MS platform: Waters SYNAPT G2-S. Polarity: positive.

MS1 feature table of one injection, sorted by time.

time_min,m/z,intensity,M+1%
0.16,150.027,4.0e2,-
0.16,219.053,4.1e2,-
0.16,599.223,3.9e2,-
0.16,233.060,3.6e2,-
0.16,671.267,2.2e2,-
0.16,473.126,2.1e2,-
0.17,401.127,3.2e2,-
0.17,230.046,3.1e2,-
0.17,219.000,2.3e2,-
0.17,229.091,2.1e2,-
0.17,151.022,1.9e2,-
0.17,272.091,1.7e2,-
0.17,170.128,3.8e2,-
0.17,455.139,2.3e2,-
0.17,287.094,2.8e2,-
0.17,218.942,2.2e2,-
0.17,573.223,1.8e2,-
0.17,616.253,1.7e2,-
0.18,171.146,3.1e2,-
0.18,600.228,2.9e2,-
0.18,545.220,2.1e2,-
0.18,529.198,2.1e2,-
0.18,167.035,4.1e2,-
0.18,194.907,3.3e2,-
0.18,281.097,2.7e2,-
0.18,306.060,2.4e2,-
0.18,235.058,1.9e2,-
0.18,344.105,3.2e2,-
0.18,113.950,2.8e2,-
0.19,274.926,2.7e2,-
0.19,470.137,2.3e2,-
0.19,157.971,1.6e2,-
0.19,190.976,2.6e2,-
0.19,59.060,1.8e2,-
0.19,301.072,3.4e2,-
0.19,122.081,2.1e2,-
0.19,124.023,1.7e2,-
0.19,143.012,1.4e2,-
0.20,302.103,3.4e2,-
0.20,182.078,2.1e2,-
0.20,338.156,2.2e2,-
0.20,318.092,2.0e2,-
0.20,572.221,4.1e2,-
0.20,180.102,3.0e2,-
0.20,151.022,1.9e2,-
0.20,177.125,1.5e2,-
0.21,303.083,1.8e2,-
0.21,403.145,4.3e2,-
0.21,444.171,1.6e2,-
0.23,316.079,3.9e2,-
0.23,373.132,2.6e2,-
0.23,466.224,2.1e2,-
0.23,472.168,1.8e2,-
0.23,644.264,1.8e2,-
0.23,219.052,1.7e2,-
0.23,437.098,1.7e2,-
0.23,319.127,1.6e2,-
0.24,277.066,2.5e2,-
0.24,422.189,2.5e2,-
0.26,572.235,3.9e2,-
0.27,218.997,4.0e2,-
0.27,102.967,1.8e2,-
0.27,194.907,3.5e2,-
0.27,176.951,3.4e2,-
0.27,307.045,1.6e2,-
0.28,309.038,3.9e2,-
0.28,229.088,3.6e2,-
0.28,152.069,2.1e2,-
0.28,145.049,1.4e2,-
0.28,473.129,2.8e2,-
0.28,301.075,2.0e2,-
0.28,183.112,1.7e2,-
0.29,272.935,2.4e2,-
0.29,230.047,1.6e2,-
0.30,301.070,3.9e2,-
0.30,293.105,1.5e2,-
0.30,263.053,4.0e2,-
0.30,400.132,3.5e2,-
0.30,289.066,2.1e2,-
0.30,190.979,2.0e2,-
0.30,573.230,3.5e2,-
0.30,182.079,3.1e2,-
0.30,545.216,2.5e2,-
0.30,432.154,2.1e2,-
0.31,238.996,3.3e2,-
0.31,373.136,3.3e2,-
0.31,670.266,3.6e2,-
0.31,180.103,4.1e2,-
0.31,474.177,2.6e2,-
0.32,403.147,2.6e2,-
0.32,337.137,2.1e2,-
0.32,286.068,3.0e2,-
0.32,517.164,2.6e2,-
0.32,472.169,2.3e2,-
0.32,644.271,1.6e2,-
0.32,219.054,2.8e2,-
0.32,316.973,2.7e2,-
0.32,363.156,1.5e2,-
0.33,600.231,2.0e2,-
0.33,233.058,1.9e2,-
0.33,375.097,4.3e2,-
0.33,316.076,3.3e2,-
0.33,277.069,2.6e2,-
0.33,375.087,3.1e2,-
0.33,218.998,2.9e2,-
0.33,346.128,2.4e2,-
0.34,170.976,2.7e2,-
0.34,150.986,2.5e2,-
0.34,194.905,2.4e2,-
0.34,113.950,2.1e2,-
0.34,458.156,4.1e2,-
0.34,599.233,3.7e2,-
0.34,303.088,3.2e2,-
0.34,306.064,2.5e2,-
0.35,373.132,2.7e2,-
0.35,218.996,2.2e2,-
0.35,183.111,2.3e2,-
0.35,182.080,2.3e2,-
0.35,714.300,4.1e2,-
0.35,145.006,3.9e2,-
0.35,388.121,3.1e2,-
0.35,161.094,2.8e2,-
0.35,275.103,2.2e2,-
0.36,214.950,3.0e2,-
0.36,361.122,2.3e2,-
0.36,329.105,4.2e2,-
0.36,122.080,3.6e2,-
0.36,529.194,2.8e2,-
0.36,154.977,2.7e2,-
0.36,599.234,4.0e2,-
0.37,670.256,4.4e2,-
0.37,194.906,3.0e2,-
0.37,400.135,2.0e2,-
0.37,544.166,1.9e2,-
0.37,176.951,4.0e2,-
0.37,180.103,3.3e2,-
0.37,395.192,1.9e2,-
0.37,596.226,1.4e2,-
0.37,170.127,3.5e2,-
0.37,289.068,2.7e2,-
0.37,471.170,1.6e2,-
0.38,415.144,2.2e2,-
0.40,150.987,2.3e2,-
0.40,170.976,1.5e2,-
0.40,107.015,1.4e2,-
0.41,260.989,3.0e2,-
0.41,272.936,2.3e2,-
0.41,289.082,2.0e2,-
0.41,402.094,2.6e2,-
0.41,281.094,2.4e2,-
0.41,122.059,1.5e2,-
0.41,400.140,4.5e2,-
0.41,600.232,2.4e2,-
0.41,171.147,2.1e2,-
0.41,152.070,1.7e2,-
0.41,177.126,1.4e2,-
0.41,151.022,2.6e2,-
0.42,233.060,4.1e2,-
0.42,343.146,2.6e2,-
0.42,306.062,2.3e2,-
0.43,474.178,3.3e2,-
0.43,127.039,2.7e2,-
0.43,303.098,2.1e2,-
0.43,388.119,2.1e2,-
0.43,785.336,2.1e2,-
0.43,337.138,1.3e2,-
0.43,714.298,3.1e2,-
0.43,218.998,2.9e2,-
0.43,741.299,2.7e2,-
0.43,219.053,1.8e2,-
0.44,143.011,2.7e2,-
0.44,167.035,4.0e2,-
0.44,222.982,3.1e2,-
0.44,473.128,2.4e2,-
0.44,102.968,1.9e2,-
0.44,113.950,1.5e2,-
0.44,395.189,1.3e2,-
0.44,208.988,3.7e2,-
0.44,286.069,3.2e2,-
0.44,122.080,2.0e2,-
0.44,471.171,2.0e2,-
0.45,233.066,3.3e2,-
0.45,316.080,3.5e2,-
0.45,170.976,2.7e2,-
0.45,306.062,2.6e2,-
0.45,289.087,2.5e2,-
0.45,59.060,1.4e2,-
0.45,573.229,3.6e2,37
0.45,157.973,2.3e2,-
0.45,408.175,2.1e2,-
0.46,287.083,3.5e2,-
0.46,161.025,3.5e2,-
0.46,259.057,2.4e2,-
0.46,376.096,1.7e2,-
0.49,275.093,1.6e2,-
0.49,373.136,4.2e2,-
0.49,316.970,1.7e2,-
0.50,218.996,3.7e2,-
0.50,414.183,1.9e2,-
0.50,529.192,3.0e2,-
0.50,210.072,2.4e2,-
0.50,517.166,1.8e2,-
0.50,414.165,1.0e2,-
0.50,224.091,3.0e2,-
0.50,352.903,1.8e2,-
0.50,434.195,1.1e2,-
0.51,219.053,2.4e2,-
0.51,281.095,2.7e2,-
0.51,415.144,2.2e2,-
0.51,136.060,2.2e2,-
0.51,644.258,2.1e2,-
0.52,643.263,4.5e2,-
0.52,229.089,2.3e2,-
0.52,113.950,2.0e2,-
0.52,338.159,3.0e2,-
0.52,458.158,2.5e2,-
0.52,303.083,2.4e2,-
0.52,395.190,1.8e2,-
0.52,210.074,3.9e2,-
0.52,226.108,3.1e2,-
0.52,260.989,2.6e2,-
0.52,154.977,2.3e2,-
0.52,150.987,2.1e2,-
0.53,301.071,4.1e2,-
0.53,361.120,3.1e2,-
0.53,432.158,2.6e2,-
0.53,122.059,2.3e2,-
0.53,321.007,1.1e2,-
0.53,400.138,3.0e2,-
0.53,741.294,2.1e2,-
0.53,150.025,3.0e2,-
0.53,158.011,2.3e2,-
0.53,183.111,1.9e2,-
0.54,122.080,2.6e2,-
0.54,687.293,2.3e2,-
0.54,384.103,1.9e2,-
0.54,151.022,1.6e2,-
0.54,277.066,2.7e2,-
0.54,324.142,2.1e2,-
0.54,363.158,2.0e2,-
0.54,208.988,3.4e2,-
0.54,170.975,2.8e2,-
0.54,306.065,2.2e2,-
0.56,446.131,3.7e2,-
0.56,272.938,3.1e2,-
0.56,644.266,2.5e2,-
0.56,434.198,2.0e2,-
0.56,99.978,1.8e2,-
0.56,331.097,1.6e2,-
0.57,315.083,3.5e2,-
0.57,373.132,2.7e2,-
0.57,352.903,2.1e2,-
0.58,361.116,2.7e2,-
0.58,272.883,2.5e2,-
0.58,517.167,2.3e2,-
0.58,260.990,3.6e2,-
0.58,150.986,2.6e2,-
0.59,219.055,2.6e2,-
0.59,812.331,1.7e2,-
0.59,365.103,4.0e2,-
0.59,263.053,3.6e2,-
0.59,458.156,3.0e2,-
0.59,371.123,2.0e2,-
0.59,473.126,1.6e2,-
0.59,466.224,3.0e2,-
0.59,289.082,2.8e2,-
0.59,432.168,2.1e2,-
0.60,210.109,1.8e2,-
0.60,302.102,4.4e2,-
0.60,150.026,3.6e2,-
0.60,461.198,2.6e2,-
0.60,154.084,2.4e2,-
0.60,107.015,2.3e2,-
0.60,446.124,2.0e2,-
0.60,122.059,1.8e2,-
0.60,140.001,3.9e2,-
0.60,600.231,2.7e2,-
0.60,259.057,2.7e2,-
0.60,459.158,2.6e2,-
0.60,444.170,2.3e2,-
0.61,400.141,2.7e2,-
0.61,414.184,1.4e2,-
0.61,363.158,2.4e2,-
0.61,388.118,2.2e2,-
0.61,362.119,2.2e2,-
0.61,111.009,1.7e2,-
0.61,194.907,3.0e2,-
0.61,373.135,2.9e2,-
0.62,289.088,2.4e2,-
0.62,122.080,2.4e2,-
0.62,361.119,4.4e2,-
0.62,401.128,2.9e2,-
0.62,337.137,2.6e2,-
0.62,466.226,2.2e2,-
0.62,415.149,2.0e2,-
0.62,505.230,1.7e2,-
0.63,502.188,4.1e2,-
0.63,194.961,2.5e2,-
0.63,151.024,1.8e2,-
0.64,277.068,3.9e2,-
0.64,318.093,1.8e2,-
0.64,643.268,4.0e2,-
0.64,233.060,3.7e2,-
0.64,226.108,3.3e2,-
0.64,230.043,1.7e2,-
0.64,289.067,1.5e2,-
0.64,301.072,3.7e2,-
0.64,143.011,1.7e2,-
0.64,245.043,1.5e2,-
0.65,158.977,4.0e2,-
0.65,432.157,3.5e2,-
0.65,210.072,3.0e2,-
0.65,191.070,4.3e2,-
0.65,600.230,2.8e2,-
0.65,400.134,2.7e2,-
0.65,343.146,2.7e2,-
0.65,275.103,2.4e2,-
0.65,545.217,2.2e2,-
0.66,157.972,2.3e2,-
0.66,502.193,4.4e2,-
0.66,167.035,4.0e2,-
0.66,176.951,3.1e2,-
0.66,785.336,1.7e2,-
0.66,180.103,4.4e2,-
0.67,233.064,2.4e2,-
0.67,474.180,4.1e2,-
0.67,170.976,3.2e2,-
0.67,210.110,2.4e2,-
0.67,741.292,1.9e2,-
0.67,564.263,1.2e2,-
0.67,306.063,3.0e2,-
0.67,338.157,2.9e2,-
0.67,286.068,2.5e2,-
0.67,352.905,2.0e2,-
0.67,145.049,1.3e2,-
0.68,401.132,2.9e2,-
0.68,229.089,2.5e2,-
0.68,458.156,2.2e2,-
0.68,471.169,1.8e2,-
0.68,446.131,3.5e2,-
0.68,403.147,2.6e2,-
0.68,183.111,2.4e2,-
0.68,324.145,2.2e2,-
0.68,315.084,3.7e2,-
0.68,187.142,2.4e2,-
0.68,345.091,1.5e2,-
0.69,170.126,2.7e2,-
0.69,329.101,2.4e2,-
0.71,124.023,2.5e2,-
0.73,346.130,2.0e2,-
0.73,741.303,1.8e2,-
0.73,143.012,1.7e2,-
0.73,573.223,1.6e2,-
0.74,219.054,1.9e2,-
0.75,150.026,3.8e2,-
0.75,113.950,1.4e2,-
0.75,446.126,3.4e2,-
0.75,361.119,3.8e2,-
0.75,315.080,2.9e2,-
0.75,343.146,2.4e2,-
0.75,59.059,2.1e2,-
0.75,508.134,1.7e2,-
0.76,122.080,3.1e2,-
0.76,517.166,3.6e2,-
0.76,272.936,2.0e2,-
0.77,127.038,4.2e2,-
0.77,301.069,4.1e2,-
0.77,277.067,3.8e2,-
0.77,401.130,3.2e2,-
0.77,180.975,1.5e2,-
0.77,316.078,4.0e2,-
0.77,454.161,3.0e2,-
0.77,151.022,2.3e2,-
0.77,190.979,2.0e2,-
0.77,573.231,3.8e2,-
0.77,599.233,3.3e2,-
0.77,154.976,3.3e2,-
0.77,260.988,2.5e2,-
0.77,644.263,2.1e2,-
0.78,529.193,2.8e2,-
0.78,472.167,2.0e2,-
0.79,236.952,3.9e2,-
0.79,545.216,2.8e2,-
0.79,303.084,2.6e2,-
0.79,120.995,2.2e2,-
0.79,315.083,4.4e2,-
0.79,281.098,2.2e2,-
0.80,168.997,2.2e2,-
0.80,444.172,1.9e2,-
0.80,309.036,3.5e2,-
0.80,210.110,2.5e2,-
0.80,136.061,1.8e2,-
0.81,263.053,4.2e2,-
0.81,517.161,2.6e2,-
0.81,573.225,2.2e2,-
0.81,338.159,1.9e2,-
0.81,422.191,1.9e2,-
0.81,301.071,2.8e2,-
0.81,210.071,2.6e2,-
0.81,261.075,2.2e2,-
